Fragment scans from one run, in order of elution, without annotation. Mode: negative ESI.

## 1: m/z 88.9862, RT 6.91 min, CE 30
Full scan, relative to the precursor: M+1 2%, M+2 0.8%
[60.991, 1.000],[71.012, 0.066],[88.986, 0.577]

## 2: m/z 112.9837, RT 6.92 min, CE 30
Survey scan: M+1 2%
[68.928, 0.094],[68.994, 1.000],[69.033, 0.287],[71.012, 0.040],[85.028, 0.247],[112.984, 0.074]

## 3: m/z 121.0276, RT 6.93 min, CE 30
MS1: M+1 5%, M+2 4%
[66.033, 0.008],[93.033, 0.008],[94.028, 0.147],[108.020, 0.011],[121.028, 1.000]

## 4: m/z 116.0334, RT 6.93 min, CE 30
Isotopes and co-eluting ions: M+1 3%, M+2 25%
[59.012, 0.069],[73.028, 1.000],[74.023, 0.045],[98.023, 0.043],[99.007, 0.094],[99.924, 0.186],[116.033, 0.108]

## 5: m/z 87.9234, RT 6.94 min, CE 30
[60.991, 1.000],[71.012, 0.064]

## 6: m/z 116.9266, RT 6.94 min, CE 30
[59.012, 0.043],[72.007, 0.046],[73.028, 0.855],[74.023, 0.071],[99.007, 0.073],[99.924, 0.153],[116.927, 1.000]

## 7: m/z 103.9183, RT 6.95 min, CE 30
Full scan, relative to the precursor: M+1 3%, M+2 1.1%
[59.012, 0.018],[72.991, 0.049],[75.007, 0.046],[87.924, 0.024],[103.918, 1.000]

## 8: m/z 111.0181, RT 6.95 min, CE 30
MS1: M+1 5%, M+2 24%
[67.028, 0.011],[68.012, 0.007],[70.028, 0.007],[83.048, 0.016],[94.913, 0.006],[111.018, 1.000]

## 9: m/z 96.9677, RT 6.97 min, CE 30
[78.957, 1.000],[96.968, 0.187]

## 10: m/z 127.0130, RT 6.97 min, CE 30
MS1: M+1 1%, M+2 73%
[68.010, 0.362],[82.028, 0.213],[83.048, 0.049],[84.043, 0.076],[86.023, 0.045],[120.157, 0.031],[127.013, 1.000]

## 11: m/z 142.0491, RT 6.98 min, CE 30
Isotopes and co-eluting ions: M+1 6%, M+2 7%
[63.026, 0.047],[71.048, 0.052],[99.043, 0.127],[114.054, 0.059],[142.049, 1.000]

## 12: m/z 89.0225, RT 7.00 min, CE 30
[60.991, 0.465],[71.012, 0.032],[87.007, 0.019],[89.023, 1.000]

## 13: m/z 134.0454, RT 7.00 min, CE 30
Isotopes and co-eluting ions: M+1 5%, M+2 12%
[92.024, 0.144],[107.034, 0.171],[134.045, 1.000]

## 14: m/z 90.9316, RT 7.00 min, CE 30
[60.991, 0.010],[62.996, 0.025],[65.013, 0.012],[90.932, 1.000]

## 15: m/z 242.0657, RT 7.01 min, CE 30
[61.987, 0.116],[78.957, 0.138],[103.918, 0.774],[110.023, 0.067],[112.039, 0.235],[122.892, 0.092],[149.911, 0.740],[167.922, 0.086],[195.904, 0.306],[198.076, 0.093],[213.915, 1.000],[242.066, 0.146]

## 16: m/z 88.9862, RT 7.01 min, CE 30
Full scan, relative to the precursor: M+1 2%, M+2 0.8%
[59.012, 0.043],[60.991, 1.000],[71.012, 0.051],[87.007, 0.047],[88.986, 0.585]

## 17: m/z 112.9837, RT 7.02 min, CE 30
[68.959, 0.081],[68.994, 1.000],[69.033, 0.262],[85.027, 0.184]

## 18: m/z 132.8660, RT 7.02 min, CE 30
[71.012, 0.021],[92.023, 0.051],[107.034, 0.254],[115.002, 0.026],[115.919, 0.030],[132.866, 1.000]

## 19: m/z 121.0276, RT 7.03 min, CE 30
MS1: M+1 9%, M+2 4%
[66.033, 0.012],[93.033, 0.007],[94.028, 0.156],[108.020, 0.011],[121.028, 1.000]

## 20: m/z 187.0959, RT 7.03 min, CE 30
[61.987, 0.229],[87.923, 0.132],[99.924, 0.251],[103.918, 0.058],[115.919, 0.131],[116.927, 0.086],[122.892, 0.133],[123.945, 0.093],[125.095, 0.898],[125.871, 0.101],[141.866, 1.000],[143.924, 0.069],[159.877, 0.642],[187.096, 0.788]

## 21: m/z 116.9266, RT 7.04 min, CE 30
[59.012, 0.041],[72.007, 0.035],[73.028, 0.754],[74.023, 0.053],[74.031, 0.035],[99.007, 0.068],[99.924, 0.120],[116.927, 1.000]

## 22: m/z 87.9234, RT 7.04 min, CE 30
[60.991, 1.000],[71.012, 0.069]

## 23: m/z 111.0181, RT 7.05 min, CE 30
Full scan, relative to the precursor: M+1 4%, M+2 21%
[67.017, 0.011],[67.028, 0.009],[68.012, 0.012],[69.934, 0.012],[70.028, 0.011],[84.043, 0.009],[111.018, 1.000]

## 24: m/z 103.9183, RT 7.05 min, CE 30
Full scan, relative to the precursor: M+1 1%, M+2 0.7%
[59.012, 0.016],[72.991, 0.038],[74.023, 0.005],[75.007, 0.044],[87.924, 0.027],[103.918, 1.000]

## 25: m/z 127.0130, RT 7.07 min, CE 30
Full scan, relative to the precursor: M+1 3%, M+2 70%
[76.084, 0.041],[82.028, 0.226],[83.048, 0.054],[86.023, 0.046],[102.877, 0.048],[127.013, 1.000]

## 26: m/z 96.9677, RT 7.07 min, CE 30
[78.957, 1.000],[96.968, 0.182]

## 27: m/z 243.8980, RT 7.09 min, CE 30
[61.987, 1.000],[124.889, 0.060],[197.905, 0.451],[243.898, 0.476]

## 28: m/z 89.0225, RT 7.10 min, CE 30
[60.991, 0.565],[89.023, 1.000]

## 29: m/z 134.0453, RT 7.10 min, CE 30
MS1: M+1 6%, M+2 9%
[92.024, 0.161],[107.034, 0.170],[134.045, 1.000]

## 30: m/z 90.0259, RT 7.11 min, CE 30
[60.991, 0.184],[61.995, 0.158],[62.995, 0.044],[72.015, 0.025],[90.026, 1.000]

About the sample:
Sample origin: Homo sapiens
Study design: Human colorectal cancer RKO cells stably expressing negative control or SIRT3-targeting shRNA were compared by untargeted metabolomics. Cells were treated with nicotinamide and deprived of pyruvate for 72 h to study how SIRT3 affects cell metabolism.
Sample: time: 72 h pyruvate deprivation; material: colorectal cancer cells; genotype: SIRT3 knockdown (shSIRT3); method: negative mode, HSS T3 reversed phase; strain: RKO; treatment: nicotinamide 10 mM for 6 h, then pyruvate deprivation
Dataset: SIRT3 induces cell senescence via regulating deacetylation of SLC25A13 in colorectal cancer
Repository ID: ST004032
